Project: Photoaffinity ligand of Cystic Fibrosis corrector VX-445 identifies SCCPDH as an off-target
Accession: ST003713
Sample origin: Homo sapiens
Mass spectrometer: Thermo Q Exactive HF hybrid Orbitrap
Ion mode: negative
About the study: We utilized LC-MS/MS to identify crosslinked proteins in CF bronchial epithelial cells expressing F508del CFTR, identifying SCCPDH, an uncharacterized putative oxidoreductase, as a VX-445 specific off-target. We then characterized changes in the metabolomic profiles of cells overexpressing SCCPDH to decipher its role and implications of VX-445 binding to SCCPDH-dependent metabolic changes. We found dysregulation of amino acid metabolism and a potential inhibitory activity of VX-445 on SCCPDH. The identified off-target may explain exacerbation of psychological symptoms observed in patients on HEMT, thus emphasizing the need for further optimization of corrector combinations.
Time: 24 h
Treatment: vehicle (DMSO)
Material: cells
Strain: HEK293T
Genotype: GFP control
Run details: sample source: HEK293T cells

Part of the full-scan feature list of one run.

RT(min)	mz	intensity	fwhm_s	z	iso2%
16.50	107.025	5.3e4	2	-	-
16.50	109.040	4.4e4	3	-	-
16.50	96.960	2.9e4	226	-	-
16.50	112.985	2.3e5	3	-	-
16.51	174.955	2.3e5	3	-	-
16.51	134.046	7.3e4	4	-	-
16.51	190.928	6.4e4	2	-	-
16.51	104.025	4.6e4	2	1	-
16.51	116.928	4.0e4	3	-	-
16.52	191.019	9.8e4	6	-	-
16.53	89.024	1.8e5	4	-	-
16.53	134.046	7.8e4	6	-	-
16.53	174.955	2.2e5	2	-	-
16.56	174.955	2.4e5	2	-	-
16.56	132.867	1.3e5	1	-	-
16.56	164.956	3.3e4	12	-	-
16.57	191.019	9.4e4	4	-	-
16.57	89.024	1.8e5	3	-	-
16.57	78.959	9.7e4	6	-	-
16.57	106.040	9.5e4	7	-	-
16.57	190.928	6.4e4	4	-	-
16.57	90.010	6.2e4	2	-	-
16.57	104.025	4.4e4	2	-	-
16.57	116.928	4.1e4	8	-	-
16.57	95.025	3.8e4	1	-	-
16.58	112.985	2.2e5	4	-	-
16.59	107.024	7.9e4	4	-	-
16.59	109.040	1.4e5	1	-	-
16.59	83.025	9.1e4	1	-	-
16.59	91.030	8.8e4	2	-	-
16.59	130.040	8.6e4	1	-	-
16.59	116.025	8.5e4	1	-	-
16.59	107.036	8.0e4	1	-	-
16.59	131.035	7.8e4	1	-	-
16.59	122.035	7.8e4	1	-	-
16.59	107.044	7.6e4	1	-	-
16.59	93.009	7.1e4	1	-	-
16.59	89.014	7.0e4	1	-	-
16.59	120.056	6.7e4	1	-	-
16.59	92.025	6.3e4	1	-	-
16.59	134.035	6.1e4	1	-	-
16.59	121.040	5.6e4	36	1	-
16.59	132.056	5.4e4	1	-	-
16.59	95.025	5.3e4	34	-	-
16.59	119.024	5.1e4	1	-	-
16.59	136.051	5.1e4	1	-	-
16.59	145.051	4.8e4	1	-	-
16.59	118.040	4.7e4	1	-	-
16.59	120.019	3.3e4	1	-	-
16.59	105.045	3.2e4	1	-	-
16.59	157.051	3.1e4	1	-	-
16.59	160.051	2.9e4	1	-	-
16.59	164.046	2.8e4	4	-	-
16.59	118.004	2.7e4	4	-	-
16.59	133.040	2.6e4	1	-	-
16.59	146.035	2.5e4	1	-	-
16.59	141.020	2.4e4	2	-	-
16.59	123.056	2.3e4	1	-	-
16.60	174.955	2.2e5	2	-	-
16.61	107.025	5.6e4	1	-	-
16.61	132.867	1.3e5	1	-	-
16.63	107.025	5.3e4	2	-	-
16.64	78.959	9.9e4	6	-	-
16.64	174.955	2.2e5	2	-	-
16.64	109.040	4.1e4	6	-	-
16.65	89.024	1.9e5	7	-	-
16.65	132.867	1.4e5	2	-	-
16.65	134.046	7.3e4	8	-	-
16.65	107.024	5.5e4	1	-	-
16.65	104.025	4.5e4	14	-	-
16.66	112.985	2.2e5	4	-	-
16.66	191.019	8.9e4	10	-	-
16.67	174.955	2.3e5	2	-	-
16.67	106.040	8.5e4	4	-	-
16.68	132.867	1.4e5	4	-	-
16.69	146.965	6.2e4	7	-	-
16.71	164.956	3.0e4	1	-	-
16.72	174.955	2.3e5	2	-	-
16.72	190.928	7.1e4	7	-	-
16.72	164.956	3.1e4	3	-	-
16.73	160.841	2.9e4	24	-	-
16.74	190.928	6.7e4	6	-	-
16.74	132.867	1.4e5	2	-	-
16.74	93.009	2.4e4	2	-	-
16.77	174.955	2.2e5	1	-	-
16.77	134.046	7.1e4	2	-	-
16.78	132.867	1.4e5	3	-	-
16.78	107.025	6.0e4	10	-	-
16.79	134.046	7.0e4	2	-	-
16.80	106.040	9.9e4	12	-	-
16.80	83.025	3.0e4	11	-	-
16.81	191.019	8.3e4	2	-	-
16.82	180.973	4.3e4	144	-	-
16.83	174.955	2.3e5	8	-	-
16.83	134.046	7.4e4	3	-	-
16.83	78.959	9.6e4	6	-	-
16.86	191.019	8.2e4	3	-	-
16.86	104.025	4.9e4	23	-	-
16.87	132.867	1.3e5	5	-	-
16.87	134.864	7.7e4	593	-	-
